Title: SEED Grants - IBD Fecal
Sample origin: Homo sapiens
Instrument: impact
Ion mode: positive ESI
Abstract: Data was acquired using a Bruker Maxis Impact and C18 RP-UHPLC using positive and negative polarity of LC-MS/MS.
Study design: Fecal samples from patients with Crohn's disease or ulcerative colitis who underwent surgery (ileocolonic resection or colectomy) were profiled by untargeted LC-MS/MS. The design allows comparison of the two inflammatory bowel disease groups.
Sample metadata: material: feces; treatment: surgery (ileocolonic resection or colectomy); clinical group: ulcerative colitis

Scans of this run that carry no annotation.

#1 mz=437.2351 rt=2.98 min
437.2358|100

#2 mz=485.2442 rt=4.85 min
126.0537|4,149.0587|4,176.0802|4,187.0982|4,192.0798|8,219.0863|14,219.1249|15,224.0695|4,233.1399|3,249.1378|5,250.1053|5,250.1394|3,265.1264|5,275.1548|3,373.0926|3,411.2090|15,439.2052|3,457.2184|5,458.2086|3,485.2440|100

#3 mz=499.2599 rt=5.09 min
137.0595|4,187.0959|7,204.0978|3,218.1201|7,233.1005|5,233.1389|10,238.0869|10,246.1471|11,247.1490|6,425.2204|6,453.2154|4,471.2295|9,499.2573|100

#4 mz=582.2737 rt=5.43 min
505.7542|2,520.2765|3,539.2809|2,564.2623|6,564.7634|4,565.2742|2,573.2770|3,582.2736|100

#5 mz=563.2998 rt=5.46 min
199.1471|12,227.1407|26,236.0902|22,319.2433|13,337.2528|28,490.2958|100,491.2998|21,492.3007|10,530.2924|17,548.2991|99,549.3065|14

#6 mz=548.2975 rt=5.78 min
338.2602|5,478.2030|6,491.2963|5,510.0847|6,530.2841|14,531.2859|4,545.2214|21,546.2274|14,548.2992|100

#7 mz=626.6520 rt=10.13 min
190.9012|8,415.9724|4,476.9963|6,477.9890|7,541.0094|20,542.0106|7,559.0162|6,622.0338|7,623.0324|100,624.0342|77,625.0367|9

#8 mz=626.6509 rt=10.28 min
190.9007|10,478.9909|5,540.0026|4,541.0073|10,542.0132|6,559.0215|6,622.0251|5,623.0317|100,624.0338|75,625.0339|8

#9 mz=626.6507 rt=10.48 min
190.8998|5,456.9873|5,477.9882|6,478.9889|5,540.0068|4,541.0112|15,542.0126|9,559.0181|5,623.0320|100,624.0331|77,625.0338|8
